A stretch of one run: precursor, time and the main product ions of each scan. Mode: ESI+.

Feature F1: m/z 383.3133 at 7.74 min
idx	m/z	RA %
1	95.084	2
2	100.076	2
3	127.080	2
4	132.998	1
5	167.039	1
6	170.054	1
7	190.011	1
8	201.019	1
9	206.049	1
10	207.014	2
11	219.206	1
12	222.069	1
13	237.115	1
14	240.113	1
15	243.058	2
16	257.120	1
17	257.193	1
18	273.040	1
19	303.121	1
20	324.149	1
21	327.231	1
22	338.343	5
23	339.157	1
24	340.169	1
25	357.192	1
26	358.201	2
27	359.189	7
28	360.333	1
29	379.153	1
30	380.850	1
31	381.132	1
32	381.300	14
33	383.314	100

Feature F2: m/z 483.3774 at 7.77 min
idx	m/z	RA %
1	125.096	5
2	127.069	7
3	171.986	6
4	181.121	4
5	199.084	7
6	229.194	4
7	307.190	3
8	323.962	6
9	385.264	7
10	425.311	3
11	439.958	7
12	441.337	4
13	445.236	6
14	446.437	1
15	467.201	5
16	480.412	4
17	481.353	65
18	481.785	2
19	481.823	5
20	483.378	100

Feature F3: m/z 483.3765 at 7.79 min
idx	m/z	RA %
1	96.088	14
2	123.118	10
3	125.097	9
4	190.960	12
5	207.099	18
6	218.078	7
7	226.181	13
8	239.233	11
9	302.881	12
10	372.212	21
11	399.202	7
12	403.290	11
13	418.818	5
14	439.332	8
15	444.224	7
16	467.347	5
17	475.999	14
18	480.790	2
19	481.303	18
20	481.358	76
21	481.435	11
22	483.375	100

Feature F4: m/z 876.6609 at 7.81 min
idx	m/z	RA %
1	89.057	37
2	133.086	21
3	175.132	20
4	222.972	23
5	259.155	19
6	279.117	20
7	293.052	24
8	312.258	21
9	323.116	16
10	327.137	16
11	337.376	28
12	364.247	19
13	373.228	18
14	390.848	18
15	393.294	28
16	436.995	23
17	447.718	19
18	487.313	25
19	488.220	20
20	545.348	18
21	639.347	16
22	642.465	16
23	660.460	24
24	693.468	15
25	706.384	26
26	716.401	21
27	762.801	15
28	779.542	25
29	822.020	15
30	830.875	30
31	851.556	22
32	869.189	33
33	872.825	18
34	873.479	17
35	875.000	16
36	876.654	100

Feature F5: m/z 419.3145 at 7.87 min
idx	m/z	RA %
1	109.097	18
2	112.085	33
3	125.096	25
4	187.024	24
5	190.898	16
6	197.229	17
7	242.835	16
8	260.250	16
9	307.925	18
10	334.271	17
11	341.259	17
12	351.199	13
13	357.234	10
14	372.424	8
15	379.764	18
16	419.318	100

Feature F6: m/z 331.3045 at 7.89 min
idx	m/z	RA %
1	85.047	23
2	108.124	7
3	113.026	17
4	117.076	22
5	128.095	30
6	131.091	40
7	149.059	14
8	209.086	17
9	291.053	18
10	313.286	14
11	329.184	16
12	329.314	13
13	331.301	100

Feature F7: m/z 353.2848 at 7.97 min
idx	m/z	RA %
1	95.015	87
2	97.103	54
3	123.119	70
4	131.094	84
5	240.917	56
6	244.963	44
7	258.083	53
8	290.903	44
9	295.142	50
10	313.290	52
11	331.307	100
12	351.174	57
13	351.215	28
14	353.286	33

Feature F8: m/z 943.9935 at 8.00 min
idx	m/z	RA %
1	173.079	5
2	319.164	5
3	378.202	7
4	404.093	5
5	407.310	5
6	409.173	5
7	413.737	6
8	414.813	6
9	436.214	5
10	459.269	5
11	477.097	4
12	513.289	10
13	514.289	5
14	518.500	7
15	529.359	4
16	570.429	4
17	585.361	4
18	593.423	4
19	642.393	5
20	645.394	4
21	646.455	4
22	658.410	4
23	687.517	4
24	741.488	4
25	744.442	3
26	766.999	4
27	789.591	4
28	827.234	4
29	915.024	4
30	927.965	9
31	939.781	6
32	940.567	5
33	941.558	5
34	941.627	5
35	941.962	8
36	943.989	100

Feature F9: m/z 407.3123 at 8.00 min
idx	m/z	RA %
1	140.034	34
2	251.232	15
3	331.180	16
4	387.209	10
5	407.310	100

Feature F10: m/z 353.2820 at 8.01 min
idx	m/z	RA %
1	214.835	19
2	216.917	13
3	240.921	24
4	313.304	15
5	313.869	19
6	331.302	100
7	349.314	28
8	351.211	15
9	351.299	19

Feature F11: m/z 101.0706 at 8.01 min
idx	m/z	RA %
1	91.504	25
2	101.071	100

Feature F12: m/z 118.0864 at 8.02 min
idx	m/z	RA %
1	108.516	14
2	118.086	100

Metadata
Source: Homo sapiens
Instrument: maXis
Study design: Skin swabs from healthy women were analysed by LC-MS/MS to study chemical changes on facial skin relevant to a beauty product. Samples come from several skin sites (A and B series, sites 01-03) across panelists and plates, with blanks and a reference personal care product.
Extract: ethanol-water 1:1
Method: C18 reverse phase, ESI positive, maXis
Material: facial skin swab
Clinical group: healthy
Study: Shiseido skin samples
MassIVE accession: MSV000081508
